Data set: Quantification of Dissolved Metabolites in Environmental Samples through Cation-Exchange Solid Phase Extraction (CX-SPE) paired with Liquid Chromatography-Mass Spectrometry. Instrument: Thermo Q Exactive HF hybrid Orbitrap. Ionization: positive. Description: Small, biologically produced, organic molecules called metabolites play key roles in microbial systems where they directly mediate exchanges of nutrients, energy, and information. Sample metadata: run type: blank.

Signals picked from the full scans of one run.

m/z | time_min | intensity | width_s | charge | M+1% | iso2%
88.022 | 8.50 | 2.0e4 | 13 | - | - | -
198.186 | 8.50 | 2.0e4 | 8 | - | - | -
108.081 | 8.50 | 1.9e4 | 11 | - | - | -
257.165 | 8.50 | 1.9e4 | 13 | - | - | -
351.991 | 8.50 | 1.8e4 | 7 | - | - | -
427.155 | 8.50 | 1.6e4 | 12 | - | - | -
101.080 | 8.50 | 1.5e4 | 13 | - | - | -
245.096 | 8.50 | 1.4e4 | 11 | - | - | -
195.113 | 8.50 | 1.4e4 | 5 | - | - | -
211.867 | 8.50 | 1.4e4 | 6 | - | - | -
355.935 | 8.51 | 3.5e4 | 13 | - | - | -
216.067 | 8.51 | 2.6e4 | 12 | - | - | -
180.160 | 8.51 | 2.4e4 | 13 | - | - | -
224.100 | 8.51 | 2.3e4 | 14 | - | - | -
379.592 | 8.51 | 2.3e4 | 8 | - | - | -
353.207 | 8.51 | 2.0e4 | 14 | - | - | -
275.104 | 8.51 | 2.0e4 | 10 | - | - | -
616.264 | 8.51 | 2.0e4 | 9 | - | - | -
135.044 | 8.51 | 2.0e4 | 17 | - | - | -
438.179 | 8.51 | 1.9e4 | 25 | - | - | -
150.092 | 8.51 | 1.9e4 | 14 | - | - | -
140.107 | 8.51 | 1.6e4 | 12 | - | - | -
400.888 | 8.51 | 1.6e4 | 7 | - | - | -
394.190 | 8.51 | 1.5e4 | 9 | - | - | -
349.994 | 8.53 | 2.4e4 | 27 | - | - | -
352.047 | 8.53 | 2.2e4 | 14 | - | - | -
498.147 | 8.53 | 1.5e4 | 5 | - | - | -
448.164 | 8.55 | 2.7e4 | 14 | - | - | -
136.971 | 8.55 | 2.5e4 | 10 | - | - | -
193.002 | 8.55 | 2.4e4 | 17 | - | - | -
462.143 | 8.55 | 2.4e4 | 8 | - | - | -
174.113 | 8.55 | 1.6e4 | 10 | - | - | -
219.047 | 8.55 | 1.4e4 | 7 | - | - | -
445.667 | 8.56 | 6.5e4 | 17 | - | - | -
370.963 | 8.56 | 3.2e4 | 47 | - | - | -
657.256 | 8.56 | 2.8e4 | 33 | - | - | -
285.181 | 8.56 | 2.7e4 | 31 | - | - | -
198.149 | 8.56 | 1.8e4 | 10 | - | - | -
123.092 | 8.58 | 8.9e4 | 9 | - | - | -
132.102 | 8.58 | 8.0e4 | 281 | - | - | -
230.140 | 8.58 | 7.5e4 | 10 | - | - | -
136.022 | 8.58 | 6.1e4 | 17 | - | - | -
246.135 | 8.58 | 5.7e4 | 9 | - | - | -
164.118 | 8.58 | 5.4e4 | 6 | - | - | -
187.119 | 8.58 | 5.3e4 | 9 | - | - | -
217.108 | 8.58 | 3.6e4 | 9 | - | - | -
336.326 | 8.58 | 3.5e4 | 68 | - | - | -
245.150 | 8.58 | 3.4e4 | 11 | - | - | -
289.176 | 8.58 | 2.8e4 | 22 | - | - | -
226.108 | 8.58 | 2.7e4 | 30 | - | - | -
138.066 | 8.59 | 1.2e5 | 4 | - | - | -
170.129 | 8.59 | 1.2e5 | 4 | - | - | -
184.108 | 8.59 | 1.2e5 | 4 | - | - | -
381.110 | 8.59 | 1.1e5 | 6 | - | - | -
143.118 | 8.59 | 1.1e5 | 4 | - | - | -
143.082 | 8.59 | 1.1e5 | 4 | - | - | -
157.097 | 8.59 | 1.0e5 | 5 | - | - | -
204.125 | 8.59 | 1.0e5 | 4 | - | - | -
144.077 | 8.59 | 1.0e5 | 5 | - | - | -
232.120 | 8.59 | 1.0e5 | 8 | - | - | -
134.071 | 8.59 | 1.0e5 | 4 | - | - | -
153.077 | 8.59 | 9.7e4 | 4 | - | - | -
141.114 | 8.59 | 9.6e4 | 4 | - | - | -
176.093 | 8.59 | 9.2e4 | 4 | - | - | -
173.082 | 8.59 | 9.2e4 | 3 | - | - | -
216.125 | 8.59 | 9.1e4 | 5 | - | - | -
153.102 | 8.59 | 8.9e4 | 7 | - | - | -
180.088 | 8.59 | 8.8e4 | 6 | - | - | -
195.088 | 8.59 | 8.6e4 | 4 | - | - | -
178.098 | 8.59 | 8.3e4 | 5 | - | - | -
189.114 | 8.59 | 8.2e4 | 9 | - | - | -
168.077 | 8.59 | 7.7e4 | 5 | - | - | -
125.091 | 8.59 | 7.6e4 | 12 | - | - | -
162.103 | 8.59 | 7.5e4 | 4 | - | - | -
96.056 | 8.59 | 7.1e4 | 5 | - | - | -
160.108 | 8.59 | 6.8e4 | 9 | - | - | -
243.135 | 8.59 | 6.8e4 | 8 | - | - | -
196.108 | 8.59 | 6.4e4 | 7 | - | - | -
155.082 | 8.59 | 6.2e4 | 3 | - | - | -
123.056 | 8.59 | 6.1e4 | 7 | - | - | -
150.066 | 8.59 | 5.8e4 | 7 | - | - | -
236.151 | 8.59 | 5.8e4 | 9 | - | - | -
273.147 | 8.59 | 5.7e4 | 9 | - | - | -
239.150 | 8.59 | 5.5e4 | 6 | - | - | -
121.076 | 8.59 | 5.4e4 | 5 | - | - | -
141.066 | 8.59 | 5.3e4 | 9 | - | - | -
169.097 | 8.59 | 5.1e4 | 9 | - | - | -
68.050 | 8.59 | 4.9e4 | 4 | - | - | -
174.124 | 8.59 | 4.6e4 | 7 | - | - | -
148.097 | 8.59 | 4.0e4 | 76 | - | - | -
131.118 | 8.59 | 4.0e4 | 8 | - | - | -
100.040 | 8.59 | 3.8e4 | 16 | - | - | -
180.109 | 8.59 | 3.3e4 | 30 | - | - | -
153.066 | 8.59 | 3.0e4 | 10 | - | - | -
292.015 | 8.59 | 2.8e4 | 97 | - | - | -
298.177 | 8.59 | 2.8e4 | 20 | - | - | -
78.956 | 8.61 | 2.2e4 | 20 | - | - | -
579.688 | 8.64 | 4.2e4 | 26 | - | - | -
222.113 | 8.64 | 2.5e4 | 10 | - | - | -
84.081 | 8.64 | 2.4e4 | 18 | - | - | -
722.510 | 8.64 | 2.0e4 | 13 | - | - | -
316.188 | 8.64 | 1.8e4 | 17 | - | - | -
76.076 | 8.66 | 2.7e4 | 43 | - | - | -
462.143 | 8.66 | 2.6e4 | 9 | - | - | -
210.113 | 8.66 | 2.6e4 | 69 | - | - | -
429.198 | 8.66 | 2.4e4 | 19 | - | - | -
678.996 | 8.66 | 2.4e4 | 91 | - | - | -
358.162 | 8.66 | 2.2e4 | 15 | - | - | -
102.055 | 8.66 | 2.2e4 | 75 | - | - | -
104.107 | 8.66 | 1.9e4 | 15 | - | - | -
105.045 | 8.67 | 9.3e4 | 6 | - | - | -
176.139 | 8.67 | 2.3e4 | 30 | - | - | -
302.305 | 8.67 | 2.2e4 | 98 | - | - | -
505.221 | 8.69 | 2.4e4 | 52 | - | - | -
561.082 | 8.69 | 2.2e4 | 31 | - | - | -
281.150 | 8.69 | 2.0e4 | 10 | - | - | -
195.113 | 8.69 | 1.7e4 | 9 | - | - | -
109.102 | 8.69 | 1.6e4 | 30 | - | - | -
475.143 | 8.70 | 4.5e4 | 90 | - | - | -
186.222 | 8.70 | 2.2e4 | 11 | - | - | -
463.136 | 8.70 | 2.1e4 | 22 | - | - | -
227.175 | 8.70 | 2.0e4 | 8 | - | - | -
155.054 | 8.72 | 4.5e4 | 15 | - | - | -
399.347 | 8.72 | 2.0e4 | 15 | - | - | -
123.081 | 8.72 | 1.9e4 | 15 | - | - | -
158.118 | 8.72 | 1.8e4 | 9 | - | - | -
150.092 | 8.72 | 1.6e4 | 4 | - | - | -
474.646 | 8.74 | 2.6e4 | 8 | - | - | -
216.095 | 8.74 | 2.5e4 | 15 | - | - | -
275.277 | 8.74 | 2.5e4 | 5 | - | - | -
275.104 | 8.74 | 1.8e4 | 10 | - | - | -
233.915 | 8.74 | 1.7e4 | 9 | - | - | -
397.580 | 8.74 | 1.5e4 | 5 | - | - | -
397.974 | 8.75 | 2.6e4 | 89 | - | - | -
103.956 | 8.75 | 2.0e4 | 16 | - | - | -
189.020 | 8.77 | 2.8e4 | 32 | - | - | -
216.067 | 8.77 | 2.7e4 | 68 | - | - | -
563.079 | 8.77 | 2.4e4 | 13 | - | - | -
237.076 | 8.77 | 2.1e4 | 13 | - | - | -
179.065 | 8.77 | 2.0e4 | 10 | - | - | -
148.112 | 8.77 | 1.8e4 | 10 | - | - | -
211.867 | 8.77 | 1.6e4 | 15 | - | - | -
434.039 | 8.77 | 1.5e4 | 6 | - | - | -
272.144 | 8.78 | 1.0e5 | 204 | - | - | -
456.156 | 8.78 | 3.2e4 | 50 | - | - | -
355.934 | 8.78 | 3.0e4 | 47 | - | - | -
580.687 | 8.78 | 2.5e4 | 10 | - | - | -
448.164 | 8.78 | 2.5e4 | 13 | - | - | -
224.100 | 8.78 | 2.4e4 | 12 | - | - | -
170.118 | 8.78 | 2.4e4 | 7 | - | - | -
232.137 | 8.78 | 2.2e4 | 20 | - | - | -
448.193 | 8.78 | 2.2e4 | 11 | - | - | -
284.161 | 8.78 | 2.2e4 | 20 | - | - | -
298.177 | 8.78 | 2.1e4 | 5 | - | - | -
122.060 | 8.78 | 2.0e4 | 9 | - | - | -
341.104 | 8.78 | 1.9e4 | 10 | - | - | -
257.165 | 8.78 | 1.9e4 | 10 | - | - | -
616.264 | 8.78 | 1.9e4 | 9 | - | - | -
94.053 | 8.78 | 1.5e4 | 7 | - | - | -
362.023 | 8.78 | 1.5e4 | 7 | - | - | -
313.143 | 8.80 | 1.9e4 | 6 | - | - | -
106.053 | 8.81 | 5.6e4 | 14 | - | - | -
315.158 | 8.81 | 2.2e4 | 10 | - | - | -
156.102 | 8.81 | 1.9e4 | 8 | - | - | -
128.071 | 8.81 | 1.5e4 | 8 | - | - | -
178.986 | 8.81 | 1.4e4 | 8 | - | - | -
124.040 | 8.83 | 2.6e4 | 103 | - | - | -
469.705 | 8.83 | 1.9e4 | 8 | - | - | -
173.071 | 8.83 | 1.7e4 | 4 | - | - | -
234.918 | 8.83 | 1.5e4 | 10 | - | - | -
180.102 | 8.84 | 2.6e4 | 55 | - | - | -
185.165 | 8.84 | 2.2e4 | 12 | - | - | -
394.233 | 8.84 | 1.8e4 | 11 | - | - | -
105.045 | 8.86 | 8.8e4 | 13 | - | - | -
113.035 | 8.86 | 8.4e4 | 12 | - | - | -
317.171 | 8.86 | 2.6e4 | 99 | - | - | -
525.653 | 8.88 | 3.3e4 | 11 | - | - | -
420.108 | 8.88 | 2.6e4 | 8 | - | - | -
353.207 | 8.88 | 2.1e4 | 38 | - | - | -
153.074 | 8.88 | 2.0e4 | 27 | - | - | -
140.118 | 8.89 | 1.2e5 | 5 | - | - | -
150.103 | 8.89 | 1.2e5 | 5 | - | - | -
181.109 | 8.89 | 9.8e4 | 4 | - | - | -
179.093 | 8.89 | 8.5e4 | 4 | - | - | -
178.108 | 8.89 | 7.6e4 | 5 | - | - | -
138.066 | 8.89 | 7.0e4 | 5 | - | - | -
113.083 | 8.89 | 7.0e4 | 7 | - | - | -
164.093 | 8.89 | 6.9e4 | 4 | - | - | -
175.098 | 8.89 | 6.3e4 | 6 | - | - | -
141.102 | 8.89 | 6.1e4 | 7 | - | - | -
177.114 | 8.89 | 5.9e4 | 4 | - | - | -
108.056 | 8.89 | 5.6e4 | 5 | - | - | -
184.108 | 8.89 | 4.6e4 | 5 | - | - | -
120.056 | 8.89 | 2.5e4 | 8 | - | - | -
131.118 | 8.89 | 2.4e4 | 4 | - | - | -
244.118 | 8.89 | 2.0e4 | 11 | - | - | -
138.103 | 8.91 | 1.2e5 | 5 | - | - | -
116.082 | 8.91 | 1.2e5 | 4 | - | - | -
117.103 | 8.91 | 1.2e5 | 4 | - | - | -
168.113 | 8.91 | 1.2e5 | 4 | - | - | -
163.098 | 8.91 | 1.1e5 | 6 | - | - | -
142.098 | 8.91 | 1.1e5 | 4 | - | - | -
131.082 | 8.91 | 1.1e5 | 4 | - | - | -
139.098 | 8.91 | 1.0e5 | 4 | - | - | -
169.109 | 8.91 | 1.0e5 | 4 | - | - | -
99.067 | 8.91 | 9.7e4 | 4 | - | - | -
155.093 | 8.91 | 9.3e4 | 4 | - | - | -
149.082 | 8.91 | 9.2e4 | 6 | - | - | -
145.097 | 8.91 | 8.7e4 | 6 | - | - | -
123.067 | 8.91 | 8.2e4 | 4 | - | - | -
156.113 | 8.91 | 7.8e4 | 3 | - | - | -
167.093 | 8.91 | 7.4e4 | 4 | - | - | -
152.118 | 8.91 | 7.4e4 | 4 | - | - | -
170.093 | 8.91 | 7.3e4 | 4 | - | - | -
139.087 | 8.91 | 7.2e4 | 5 | - | - | -
114.067 | 8.91 | 7.0e4 | 5 | - | - | -
395.053 | 8.91 | 6.8e4 | 10 | - | - | -
100.051 | 8.91 | 6.7e4 | 5 | - | - | -
208.119 | 8.91 | 6.6e4 | 4 | - | - | -
183.124 | 8.91 | 6.5e4 | 4 | - | - | -
193.109 | 8.91 | 6.3e4 | 4 | - | - | -
154.134 | 8.91 | 6.2e4 | 4 | - | - | -
141.077 | 8.91 | 5.8e4 | 4 | - | - | -
172.108 | 8.91 | 5.1e4 | 4 | - | - | -
167.129 | 8.91 | 5.1e4 | 4 | - | - | -
170.129 | 8.91 | 5.0e4 | 4 | - | - | -
202.109 | 8.91 | 5.0e4 | 4 | - | - | -
207.124 | 8.91 | 4.8e4 | 5 | - | - | -
204.125 | 8.91 | 3.8e4 | 5 | - | - | -
182.129 | 8.91 | 3.6e4 | 4 | - | - | -
371.092 | 8.91 | 3.1e4 | 86 | - | - | -
135.067 | 8.91 | 2.9e4 | 5 | - | - | -
401.248 | 8.91 | 2.7e4 | 43 | - | - | -
127.062 | 8.91 | 2.5e4 | 7 | - | - | -
227.139 | 8.91 | 2.4e4 | 49 | - | - | -
227.299 | 8.91 | 2.4e4 | 38 | - | - | -
243.150 | 8.91 | 2.2e4 | 105 | - | - | -
289.176 | 8.91 | 2.2e4 | 31 | - | - | -
186.222 | 8.91 | 2.2e4 | 15 | - | - | -
200.103 | 8.91 | 1.9e4 | 7 | - | - | -
183.965 | 8.92 | 8.8e4 | 10 | - | - | -
606.141 | 8.94 | 4.6e4 | 10 | - | - | -
256.108 | 8.94 | 3.3e4 | 9 | - | - | -
131.163 | 8.94 | 2.3e4 | 55 | - | - | -
96.058 | 8.94 | 1.8e4 | 5 | - | - | -
257.165 | 8.94 | 1.7e4 | 4 | - | - | -
178.058 | 8.95 | 2.9e4 | 79 | - | - | -
397.398 | 8.95 | 2.2e4 | 23 | - | - | -
272.152 | 8.95 | 2.1e4 | 20 | - | - | -
138.055 | 8.95 | 1.8e4 | 23 | - | - | -
195.113 | 8.95 | 1.8e4 | 53 | - | - | -
128.071 | 8.95 | 1.5e4 | 6 | - | - | -
136.022 | 8.97 | 5.5e4 | 8 | - | - | -
106.053 | 8.97 | 5.0e4 | 7 | - | - | -
133.064 | 8.97 | 3.2e4 | 36 | - | - | -
121.029 | 8.97 | 2.2e4 | 266 | - | - | -
462.143 | 8.97 | 2.1e4 | 19 | - | - | -
140.034 | 8.99 | 3.3e4 | 11 | - | - | -
86.097 | 8.99 | 1.8e4 | 10 | - | - | -
220.133 | 8.99 | 1.6e4 | 11 | - | - | -
121.076 | 9.02 | 2.5e4 | 11 | - | - | -
275.278 | 9.02 | 2.5e4 | 23 | - | - | -
102.075 | 9.02 | 2.3e4 | 6 | - | - | -
170.118 | 9.02 | 2.3e4 | 11 | - | - | -
198.149 | 9.02 | 2.0e4 | 40 | - | - | -
176.139 | 9.02 | 1.9e4 | 77 | - | - | -
202.180 | 9.02 | 1.7e4 | 11 | - | - | -
467.147 | 9.03 | 6.7e4 | 46 | 1 | 21 | -
150.113 | 9.03 | 2.1e4 | 26 | - | - | -
120.056 | 9.03 | 1.9e4 | 8 | - | - | -
156.991 | 9.03 | 1.8e4 | 12 | - | - | -
358.163 | 9.03 | 1.8e4 | 14 | - | - | -
150.091 | 9.03 | 1.6e4 | 7 | - | - | -
252.138 | 9.05 | 3.4e4 | 68 | - | - | -
232.137 | 9.05 | 2.1e4 | 12 | - | - | -
182.081 | 9.05 | 2.0e4 | 14 | - | - | -
430.023 | 9.05 | 1.8e4 | 8 | - | - | -
427.155 | 9.05 | 1.7e4 | 6 | - | - | -
158.118 | 9.05 | 1.5e4 | 23 | - | - | -
340.123 | 9.06 | 6.6e4 | 23 | - | - | -
350.612 | 9.06 | 2.4e4 | 9 | - | - | -
379.592 | 9.06 | 2.3e4 | 8 | - | - | -
722.510 | 9.06 | 2.2e4 | 94 | - | - | -
168.066 | 9.06 | 2.2e4 | 6 | - | - | -
448.193 | 9.06 | 2.0e4 | 12 | - | - | -
281.150 | 9.06 | 2.0e4 | 28 | - | - | -
244.134 | 9.06 | 1.6e4 | 6 | - | - | -
120.081 | 9.08 | 1.4e4 | 6 | - | - | -
237.076 | 9.09 | 2.6e4 | 81 | - | - | -
298.176 | 9.09 | 2.2e4 | 13 | - | - | -
277.199 | 9.11 | 2.7e4 | 60 | - | - | -
407.050 | 9.11 | 2.4e4 | 22 | - | - | -
275.104 | 9.11 | 2.3e4 | 85 | - | - | -
461.139 | 9.13 | 1.2e5 | 129 | - | - | -
136.022 | 9.13 | 5.3e4 | 9 | - | - | -
105.074 | 9.13 | 4.1e4 | 156 | - | - | -
91.042 | 9.13 | 1.7e4 | 11 | - | - | -
67.030 | 9.13 | 1.7e4 | 19 | - | - | -
164.107 | 9.13 | 1.5e4 | 5 | - | - | -
113.060 | 9.14 | 2.1e4 | 115 | - | - | -
153.066 | 9.14 | 1.9e4 | 25 | - | - | -
97.065 | 9.14 | 1.8e4 | 31 | - | - | -
421.049 | 9.14 | 1.7e4 | 13 | - | - | -
219.047 | 9.14 | 1.6e4 | 11 | - | - | -
170.096 | 9.14 | 1.4e4 | 8 | - | - | -
103.087 | 9.16 | 1.1e5 | 4 | - | - | -
102.067 | 9.16 | 9.9e4 | 4 | - | - | -
99.092 | 9.16 | 9.6e4 | 7 | - | - | -
106.053 | 9.16 | 5.7e4 | 44 | - | - | -
474.646 | 9.16 | 3.3e4 | 42 | - | - | -
580.687 | 9.16 | 3.2e4 | 15 | - | - | -
155.082 | 9.16 | 2.2e4 | 30 | - | - | -
512.504 | 9.16 | 1.7e4 | 7 | - | - | -
163.087 | 9.16 | 1.4e4 | 8 | - | - | -
272.152 | 9.16 | 1.4e4 | 8 | - | - | -
714.211 | 9.17 | 2.5e4 | 34 | - | - | -
123.081 | 9.17 | 1.8e4 | 19 | - | - | -
151.098 | 9.20 | 8.4e4 | 7 | - | - | -
120.056 | 9.20 | 2.2e4 | 5 | - | - | -
257.165 | 9.20 | 1.7e4 | 19 | - | - | -
466.991 | 9.22 | 3.0e4 | 43 | - | - | -
105.045 | 9.24 | 9.0e4 | 28 | - | - | -
224.128 | 9.24 | 8.8e4 | 13 | - | - | -
349.994 | 9.24 | 7.5e4 | 10 | - | - | -
474.145 | 9.24 | 6.6e4 | 25 | - | - | -
561.083 | 9.24 | 5.6e4 | 13 | 1 | 54 | 75
351.991 | 9.24 | 4.8e4 | 10 | - | - | -
397.580 | 9.24 | 4.0e4 | 16 | - | - | -
369.599 | 9.24 | 3.3e4 | 23 | - | - | -
464.993 | 9.24 | 3.3e4 | 68 | - | - | -
533.102 | 9.24 | 2.8e4 | 7 | - | - | -
426.559 | 9.24 | 2.7e4 | 8 | - | - | -
284.161 | 9.24 | 2.7e4 | 33 | - | - | -
532.103 | 9.24 | 2.7e4 | 6 | - | - | -
504.624 | 9.24 | 2.4e4 | 8 | - | - | -
341.104 | 9.24 | 2.0e4 | 22 | - | - | -
178.987 | 9.24 | 1.7e4 | 8 | - | - | -
136.022 | 9.25 | 4.8e4 | 9 | - | - | -
82.946 | 9.25 | 4.7e4 | 10 | - | - | -
368.601 | 9.25 | 3.4e4 | 62 | - | - | -
409.950 | 9.25 | 2.4e4 | 8 | - | - | -
131.126 | 9.25 | 2.3e4 | 14 | - | - | -
226.108 | 9.25 | 2.2e4 | 11 | - | - | -
621.038 | 9.25 | 1.9e4 | 9 | - | - | -
619.041 | 9.25 | 1.7e4 | 6 | - | - | -
80.948 | 9.27 | 1.2e5 | 13 | - | - | -
155.087 | 9.27 | 8.8e4 | 14 | - | - | -
133.063 | 9.27 | 2.7e4 | 12 | - | - | -
427.558 | 9.27 | 2.5e4 | 9 | - | - | -
313.996 | 9.27 | 1.8e4 | 7 | - | - | -
244.118 | 9.27 | 1.6e4 | 6 | - | - | -
294.033 | 9.29 | 8.5e4 | 25 | - | - | -
245.113 | 9.29 | 2.6e4 | 8 | - | - | -
380.174 | 9.29 | 2.6e4 | 49 | - | - | -
180.109 | 9.29 | 2.3e4 | 35 | - | - | -
657.256 | 9.29 | 2.2e4 | 22 | - | - | -
243.134 | 9.29 | 2.0e4 | 23 | - | - | -
608.668 | 9.29 | 1.6e4 | 10 | - | - | -
217.107 | 9.29 | 1.4e4 | 10 | - | - | -
116.071 | 9.30 | 1.1e5 | 12 | - | - | -
579.688 | 9.30 | 3.2e4 | 28 | - | - | -
119.090 | 9.30 | 2.7e4 | 269 | - | - | -
308.010 | 9.30 | 1.8e4 | 10 | - | - | -
411.261 | 9.30 | 1.8e4 | 26 | - | - | -
218.211 | 9.30 | 1.5e4 | 8 | - | - | -
503.625 | 9.32 | 1.7e4 | 11 | - | - | -
151.098 | 9.33 | 1.2e5 | 4 | - | - | -
140.118 | 9.33 | 1.2e5 | 4 | - | - | -
138.103 | 9.33 | 1.2e5 | 4 | - | - | -
169.109 | 9.33 | 1.1e5 | 7 | - | - | -
142.098 | 9.33 | 1.1e5 | 4 | - | - | -
131.082 | 9.33 | 1.1e5 | 4 | - | - | -
145.097 | 9.33 | 1.0e5 | 5 | - | - | -
156.113 | 9.33 | 1.0e5 | 7 | - | - | -
117.103 | 9.33 | 9.8e4 | 7 | - | - | -
139.098 | 9.33 | 9.6e4 | 4 | - | - | -
163.098 | 9.33 | 9.5e4 | 8 | - | - | -
114.067 | 9.33 | 9.0e4 | 5 | - | - | -
99.067 | 9.33 | 8.9e4 | 5 | - | - | -
146.093 | 9.33 | 8.8e4 | 5 | - | - | -
168.113 | 9.33 | 8.7e4 | 6 | - | - | -
154.134 | 9.33 | 8.1e4 | 8 | - | - | -
152.118 | 9.33 | 8.0e4 | 4 | - | - | -
167.093 | 9.33 | 7.5e4 | 4 | - | - | -
181.109 | 9.33 | 7.4e4 | 6 | - | - | -
100.051 | 9.33 | 7.3e4 | 4 | - | - | -
179.093 | 9.33 | 7.1e4 | 5 | - | - | -
178.108 | 9.33 | 6.5e4 | 4 | - | - | -
170.093 | 9.33 | 6.2e4 | 8 | - | - | -
138.066 | 9.33 | 6.0e4 | 10 | - | - | -
113.083 | 9.33 | 5.9e4 | 6 | - | - | -
170.129 | 9.33 | 5.7e4 | 5 | - | - | -
207.124 | 9.33 | 5.4e4 | 9 | - | - | -
175.098 | 9.33 | 5.1e4 | 6 | - | - | -
381.110 | 9.33 | 4.4e4 | 5 | - | - | -
89.035 | 9.33 | 4.3e4 | 4 | - | - | -
141.102 | 9.33 | 4.2e4 | 7 | - | - | -
180.113 | 9.33 | 4.0e4 | 5 | - | - | -
220.119 | 9.33 | 3.5e4 | 6 | - | - | -
100.040 | 9.33 | 3.0e4 | 7 | - | - | -
